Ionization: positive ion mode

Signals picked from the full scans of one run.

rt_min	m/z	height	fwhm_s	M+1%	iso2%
4.71	463.124	1.5e3	4	25	5
4.73	449.106	1.9e3	2	-	-
4.73	450.118	5.2e2	3	27	-
4.73	448.105	8.5e1	3	-	-
4.73	287.062	8.1e1	3	-	-
4.74	655.194	1.3e2	3	-	-
4.76	479.124	1.3e2	3	-	-
4.77	321.067	1.7e2	3	-	-
4.79	447.229	6.9e1	3	-	-
4.79	487.220	6.2e1	4	-	-
4.79	285.176	2.0e2	3	-	-
4.81	707.219	1.8e2	3	-	-
4.82	758.030	8.2e1	3	123	-
4.82	577.165	6.1e1	8	-	-
4.83	147.050	6.7e1	4	-	-
4.85	802.232	3.9e3	3	25	6
4.85	855.152	6.7e1	3	-	-
4.85	741.203	6.9e3	4	34	10
4.85	177.058	1.0e2	3	-	-
4.86	493.140	6.9e2	4	24	-
4.86	331.085	6.1e2	4	-	-
4.86	1571.445	9.9e1	4	74	-
4.86	1511.417	7.0e1	3	-	-
4.87	772.217	6.1e3	4	22	5
4.88	771.185	1.1e4	2	-	-
4.88	1541.423	1.7e2	3	89	38
4.89	770.212	7.8e1	5	-	-
4.89	793.194	6.9e1	3	-	-
4.90	825.133	8.9e1	4	-	-
4.90	347.083	9.8e1	4	-	-
4.91	655.192	3.8e2	3	35	-
4.91	385.138	8.7e1	3	-	-
4.95	515.162	2.0e2	2	-	-
4.95	580.187	1.2e2	3	-	-
4.95	707.218	1.1e2	4	-	-
4.96	579.175	4.3e2	3	-	-
4.96	707.226	1.3e2	4	40	-
4.96	567.172	6.6e1	2	-	-
4.97	182.193	8.2e1	4	-	-
4.99	700.188	7.6e1	4	-	-
5.00	285.174	2.0e2	3	20	-
5.00	487.222	8.0e1	3	-	-
5.00	671.196	6.8e1	7	-	-
5.00	482.270	6.5e1	3	-	-
5.02	565.154	8.1e1	4	-	-
5.02	594.273	8.1e1	7	-	-
5.03	639.194	2.5e3	3	32	8
5.05	655.187	6.7e1	3	-	-
5.06	609.187	8.4e2	4	32	10
5.10	577.158	3.2e2	5	26	-
5.11	625.180	4.6e2	4	33	10
5.11	317.034	2.2e2	4	26	-
5.11	442.235	6.4e1	4	-	-
5.12	741.206	1.1e3	3	43	12
5.13	595.173	2.4e2	3	34	-
5.14	801.230	2.9e2	4	43	-
5.14	787.213	1.4e2	3	-	-
5.16	771.218	9.6e2	4	42	12
5.17	639.192	1.3e2	4	38	-
5.18	639.199	1.5e2	5	35	-
5.19	503.194	1.3e2	3	-	-
5.20	433.117	5.9e2	3	29	6
5.23	353.092	5.2e2	3	17	-
5.25	859.198	4.3e2	3	41	14
5.29	493.116	4.7e3	2	-	-
5.29	985.266	2.9e3	4	46	15
5.29	494.134	2.0e3	4	-	-
5.29	495.147	4.6e2	5	-	-
5.29	522.254	6.7e1	6	-	-
5.29	492.131	1.5e2	5	-	-
5.29	757.207	1.1e2	3	-	-
5.29	1038.174	9.8e1	4	80	31
5.31	955.256	4.3e2	3	38	12
5.31	956.254	2.1e2	3	-	-
5.32	214.186	2.5e2	4	-	-
5.33	463.125	1.8e3	4	29	7
5.34	845.224	8.7e1	4	-	-
5.38	141.964	7.6e1	56	-	-
5.39	520.240	5.9e1	5	43	-
5.40	835.275	6.5e1	4	65	-
5.43	684.194	6.0e1	4	-	-
5.47	685.189	8.4e1	5	-	-
5.47	158.966	6.7e1	40	15	-
5.50	831.235	4.4e2	4	44	11
5.51	493.139	5.5e2	4	27	7
5.51	745.207	1.2e2	5	-	-
5.52	719.223	7.4e2	4	38	12
5.52	515.161	2.3e2	4	-	-
5.52	771.221	1.8e2	4	44	-
5.52	754.260	1.1e2	3	-	-
5.52	714.207	6.8e1	5	-	-
5.52	746.200	6.0e1	4	-	-
5.53	689.212	7.9e2	4	37	-
5.56	801.226	2.2e2	4	38	-
5.56	715.192	1.3e2	4	-	-
5.62	659.204	2.4e2	4	40	-
5.64	599.312	6.3e1	3	-	-
5.65	141.964	7.7e1	6	-	-
5.67	801.227	3.6e2	4	49	-
5.67	567.178	1.2e2	4	31	-
5.68	739.194	9.0e1	4	-	-
5.70	741.208	1.4e2	5	52	-
5.71	689.212	8.8e2	4	39	10
5.73	771.221	2.3e2	4	-	-
5.73	141.963	8.2e1	12	-	-
5.74	579.135	1.1e2	5	-	-
5.76	411.045	3.1e2	4	19	-
5.76	213.153	1.0e2	3	-	-
5.79	579.142	1.3e2	8	41	-
5.99	211.137	2.3e2	4	18	-
6.03	699.198	1.8e2	4	-	-
6.05	659.201	1.1e2	6	36	-
6.09	158.965	7.0e1	39	-	-
6.11	689.216	2.0e2	7	42	-
6.16	211.139	8.1e1	5	-	-
6.27	287.061	1.1e2	5	-	-
6.29	430.135	7.1e1	5	-	-
6.33	669.182	8.1e1	5	26	-
6.38	761.233	1.1e3	5	39	11
6.38	796.271	2.6e2	4	47	-
6.38	873.186	6.6e1	4	-	-
6.38	557.170	5.0e2	4	30	9
6.38	801.225	1.2e2	6	50	18
6.45	419.105	1.2e2	5	-	-
6.47	158.968	7.8e1	10	-	-
6.60	158.964	6.1e1	7	-	-
6.67	141.964	9.3e1	42	-	-
6.71	141.962	9.0e1	6	-	-
6.71	158.966	7.5e1	26	-	-
6.72	113.968	6.1e1	133	-	-
6.76	141.965	9.5e1	3	-	-
6.96	599.311	8.8e1	4	29	-
6.98	497.147	8.8e1	4	-	-
6.99	497.151	1.0e2	6	-	-
7.04	331.083	1.1e3	6	-	-
7.04	332.091	2.4e2	7	19	-
7.04	714.070	6.9e1	4	-	-
7.05	141.964	9.7e1	39	-	-
7.07	527.161	3.4e2	4	28	8
7.11	301.078	1.3e2	6	-	-
7.12	293.217	5.1e2	5	23	-
7.12	711.378	3.8e2	3	30	-
7.12	276.215	1.7e2	2	-	-
7.12	383.164	9.2e1	7	-	-
7.12	149.137	8.9e1	4	15	-
7.12	715.386	7.7e1	5	-	-
7.12	679.448	6.1e1	3	-	-
7.13	275.205	7.4e2	6	-	-
7.13	351.222	3.1e2	4	29	-
7.13	195.143	2.3e2	5	13	-
7.13	714.385	6.9e1	2	-	-
7.14	266.068	7.4e1	8	-	-
7.15	364.144	1.5e2	7	-	-
7.15	697.344	7.9e1	7	-	-
7.17	497.153	7.1e1	5	-	-
7.17	692.386	6.5e1	6	-	-
7.22	724.410	6.5e1	6	39	-
7.23	729.369	7.0e1	3	-	-
7.25	477.291	8.4e1	4	-	-
7.26	527.161	2.4e2	5	29	7
7.38	158.966	7.3e1	20	-	-
7.48	165.131	1.1e2	5	-	-
7.48	147.122	7.5e1	4	-	-
7.53	277.222	2.4e2	6	-	-
7.53	717.417	1.5e2	5	-	-
7.53	266.071	8.1e1	4	-	-
7.54	295.232	4.4e2	5	20	-
7.54	714.407	3.6e2	3	-	-
7.54	195.142	2.7e2	6	-	-
7.54	715.409	2.7e2	5	34	-
7.54	353.235	2.2e2	5	-	-
7.54	307.096	9.0e1	5	-	-
7.54	387.177	6.4e1	8	-	-
7.55	149.136	1.0e2	6	-	-
7.55	366.159	8.4e1	6	-	-
7.64	179.144	5.7e2	8	-	-
7.64	482.240	4.8e2	6	48	-
7.64	598.326	2.4e2	6	-	-
7.64	197.159	2.2e2	7	-	-
7.64	269.093	1.4e2	4	-	-
7.64	485.251	9.7e1	6	-	-
7.64	271.090	8.3e1	5	-	-
7.64	162.141	7.0e1	7	-	-
7.64	133.106	6.6e1	5	-	-
7.64	137.135	6.3e1	6	-	-
7.65	161.134	4.6e2	7	-	-
7.65	599.328	1.8e2	5	27	-
7.66	238.072	1.1e2	9	-	-
7.66	271.094	7.8e1	10	-	-
7.67	180.150	9.1e1	3	-	-
7.68	279.100	9.4e1	8	-	-
7.87	257.231	5.9e1	8	27	-
7.88	549.314	3.4e2	4	-	-
7.88	567.319	1.7e2	7	41	-
7.88	531.303	7.0e1	9	-	-
7.89	638.248	9.9e1	8	-	-
7.89	301.259	9.8e1	5	-	-
7.90	567.326	1.9e2	8	36	-
7.94	158.967	7.2e1	20	-	-
7.99	158.968	6.8e1	27	-	-
7.99	113.968	6.2e1	69	-	-
8.33	158.965	6.7e1	4	-	-
8.56	158.967	7.4e1	11	-	-
8.60	158.964	6.4e1	3	-	-
8.71	141.964	1.0e2	97	13	-
8.90	113.970	6.1e1	14	-	-
9.01	466.228	8.8e1	11	-	-
9.01	387.186	8.4e2	18	28	-
9.01	404.219	1.2e2	6	27	-
9.02	474.260	8.0e1	10	30	-
9.04	105.074	9.3e1	18	-	-
9.04	466.234	9.2e1	3	-	-
9.04	121.069	7.1e1	10	-	-
9.06	432.247	1.9e2	19	-	-
9.06	418.232	1.3e2	21	-	-
9.06	409.170	1.1e2	11	-	-
9.21	409.175	7.2e1	7	-	-
9.33	141.964	9.3e1	23	-	-
9.43	158.968	6.5e1	32	-	-
9.82	158.964	7.4e1	5	-	-
10.00	141.964	9.4e1	35	-	-
10.11	141.963	7.7e1	6	-	-
10.12	346.303	6.4e1	8	33	-
10.14	337.244	6.2e1	9	-	-
10.16	346.308	6.4e1	5	-	-
10.17	699.369	9.4e1	3	-	-
10.19	694.414	1.4e2	4	37	-
10.20	354.281	7.8e1	7	-	-
10.20	731.305	7.2e1	8	-	-
10.21	497.319	1.3e2	13	-	-
10.22	730.289	9.2e1	6	-	-
10.25	381.272	6.5e1	12	36	-
10.26	390.330	8.5e1	10	-	-
10.26	141.965	7.7e1	24	-	-
10.27	404.349	6.4e1	10	-	-
10.28	476.286	1.4e2	8	-	-
10.33	390.326	7.8e1	6	-	-
10.44	705.340	6.0e1	9	69	-
10.46	353.275	5.5e2	9	-	-
10.46	335.268	1.3e2	7	-	-
10.46	404.348	6.3e1	7	-	-
10.47	731.298	9.7e1	12	40	-
10.48	694.408	2.8e2	11	-	-
10.48	261.228	9.1e1	11	23	-
10.49	699.364	2.9e2	9	34	-
10.49	367.158	8.1e1	9	37	-
10.49	354.282	1.6e2	8	-	-
10.49	730.291	1.5e2	9	-	-
10.49	367.153	8.7e1	12	35	-
10.50	335.263	1.2e2	12	-	-
10.50	497.312	1.0e2	3	-	-
10.54	476.285	3.3e2	11	-	-
10.64	518.329	9.1e2	11	30	-
10.70	141.967	7.8e1	3	-	-
10.77	141.964	6.9e1	10	-	-
10.84	277.222	4.1e2	22	-	-
10.92	141.964	7.8e1	15	-	-
10.98	505.259	7.8e1	6	-	-
10.98	487.259	6.6e1	5	-	-
10.98	333.249	2.8e2	26	-	-
10.99	505.267	8.6e1	15	27	-
11.00	487.251	6.4e1	11	-	-
11.16	479.298	8.0e1	2	-	-
11.22	141.967	6.7e1	7	-	-
11.23	522.298	2.4e2	7	-	-
11.26	537.307	6.9e1	7	-	-
11.27	505.264	9.9e1	6	-	-
11.27	334.250	6.6e1	8	-	-
11.29	487.253	2.4e2	25	36	-
11.29	334.256	6.4e1	6	-	-
11.30	469.242	1.5e2	11	-	-
11.30	523.302	7.2e1	9	-	-
11.32	335.263	2.1e2	7	-	-
11.34	478.297	8.3e2	12	-	-
11.34	488.252	6.8e1	11	-	-
11.35	522.305	2.0e2	3	-	-
11.36	479.302	2.3e2	13	-	-
11.39	335.266	2.0e2	38	-	-
11.41	520.342	2.1e3	10	31	-
11.42	635.204	6.2e1	6	-	-
11.42	579.290	1.8e2	27	34	13
11.47	523.301	6.4e1	6	-	-
11.49	353.277	2.5e2	10	-	-
11.50	537.313	1.3e2	11	-	-
11.52	354.281	6.4e1	5	-	-
11.53	337.281	9.0e1	22	34	-
11.53	532.360	6.3e1	11	-	-
11.54	522.305	1.7e2	5	-	-
11.69	579.290	6.2e1	6	-	-
11.72	353.276	1.2e2	8	-	-
11.78	496.346	6.8e1	6	-	-
11.87	433.242	8.1e1	31	-	-
11.89	141.965	6.1e1	20	-	-
11.91	313.247	6.5e1	6	-	-
11.93	484.390	1.2e2	12	-	-
11.93	424.372	7.4e1	3	27	-
11.94	396.340	1.1e2	13	-	-
11.94	380.341	1.1e2	21	-	-
11.95	423.337	7.4e1	8	-	-
11.96	440.364	1.5e2	17	-	-
11.96	410.355	9.5e1	4	-	-
11.97	379.314	1.1e2	7	-	-
11.97	335.275	2.6e2	12	-	-
11.97	401.294	1.8e2	13	-	-
11.98	357.268	1.3e2	11	-	-
11.98	366.328	8.8e1	16	-	-
12.00	415.307	6.0e1	4	-	-
12.01	454.304	2.0e2	6	-	-
12.02	579.301	6.0e1	16	-	-
12.03	455.301	6.7e1	8	-	-
12.05	498.376	7.4e1	5	-	-
12.07	497.346	1.9e2	3	-	-
12.07	454.310	1.8e2	6	-	-
12.08	496.346	6.6e2	18	27	-
12.10	410.351	8.1e1	7	-	-
12.15	357.269	9.5e1	9	-	-
12.26	497.347	1.2e2	6	-	-
12.34	141.967	7.4e1	11	-	-
12.43	522.363	1.7e2	15	-	-
12.82	429.328	6.5e1	13	-	-
12.95	141.970	6.8e1	3	-	-
13.04	337.280	2.2e2	20	28	-
13.17	417.247	9.7e1	12	-	-
13.23	337.282	1.8e2	14	26	-
13.28	483.283	1.1e2	5	29	-
13.31	465.268	2.4e2	20	28	-
13.31	447.257	1.8e2	30	-	-
13.31	483.277	9.9e1	29	-	-
13.33	965.543	6.8e1	14	64	-
13.35	311.263	5.5e2	31	-	-
13.36	505.260	8.2e1	23	-	-
13.37	539.197	1.1e2	31	-	-
13.38	312.268	1.3e2	28	18	-
13.61	417.246	7.0e1	10	-	-
13.62	505.263	6.6e1	11	-	-
13.63	465.269	1.8e2	12	-	-
13.69	336.334	7.5e1	13	-	-
13.78	184.991	6.3e1	32	-	-
13.88	139.993	8.2e1	39	-	-
14.10	270.103	1.1e2	6	-	-
14.10	335.159	8.8e1	7	-	-
14.10	352.329	8.6e1	5	-	-
14.11	279.236	2.4e2	3	-	-
14.12	448.258	1.1e2	8	-	-
14.16	465.267	5.4e2	45	-	-
14.16	279.239	2.0e2	5	-	-
14.16	448.262	1.2e2	22	-	-
14.16	270.102	1.1e2	29	-	-
14.16	311.265	1.5e2	43	27	-
14.17	483.285	6.7e1	6	-	-
14.18	447.256	4.7e2	45	-	-
14.19	539.198	1.4e2	42	33	-
14.20	466.273	1.3e2	11	-	-
14.21	505.260	1.1e2	20	-	-
14.22	541.194	6.9e1	12	-	-
14.24	483.278	6.1e1	21	-	-
14.26	184.989	6.0e1	24	-	-
14.43	314.286	6.5e1	7	-	-
14.45	448.263	9.2e1	6	-	-
14.48	313.280	2.5e2	50	-	-
14.48	541.207	9.9e1	27	-	-
14.52	467.281	7.8e1	28	-	-
14.58	466.271	1.1e2	15	-	-
14.58	257.277	6.0e1	5	-	-
14.59	256.269	2.4e2	7	22	-
14.60	448.262	9.9e1	13	-	-
14.64	654.333	1.1e2	6	45	15
14.64	505.262	1.1e2	14	32	-
14.65	682.369	9.8e1	5	-	-
14.65	738.390	6.9e1	2	-	-
14.65	637.310	6.8e2	5	36	11
14.65	737.370	1.0e2	5	-	-
14.65	659.296	7.2e1	6	42	-
14.70	505.259	1.1e2	15	-	-
14.70	314.286	6.7e1	8	-	-
14.84	283.289	1.7e2	7	-	-
14.85	282.282	7.8e2	7	-	-
14.92	141.988	6.0e1	7	-	-
14.97	184.991	7.5e1	6	-	-
14.97	541.213	6.4e1	16	-	-
14.98	337.174	8.7e1	5	-	-
14.98	141.983	7.9e1	3	-	-
14.99	354.343	1.0e2	7	23	-
15.04	113.019	7.6e1	44	-	-
15.08	308.305	9.9e1	4	25	-
15.09	308.299	9.3e1	6	-	-
15.09	182.968	6.7e1	20	-	-
15.11	507.274	9.3e1	10	-	-
15.11	182.971	6.7e1	8	-	-
15.12	112.019	3.7e2	55	-	-
15.14	100.511	1.9e2	47	-	-
15.15	184.989	1.1e2	14	-	-
15.16	139.993	1.7e2	53	-	-
15.17	112.521	8.2e1	39	-	-
15.18	111.524	1.3e2	43	-	-
15.18	184.991	1.2e2	34	-	-
15.19	143.965	1.0e2	25	-	-
15.19	140.999	7.3e1	12	-	-
15.21	111.019	7.4e2	58	-	-
15.25	243.891	8.7e1	16	-	-
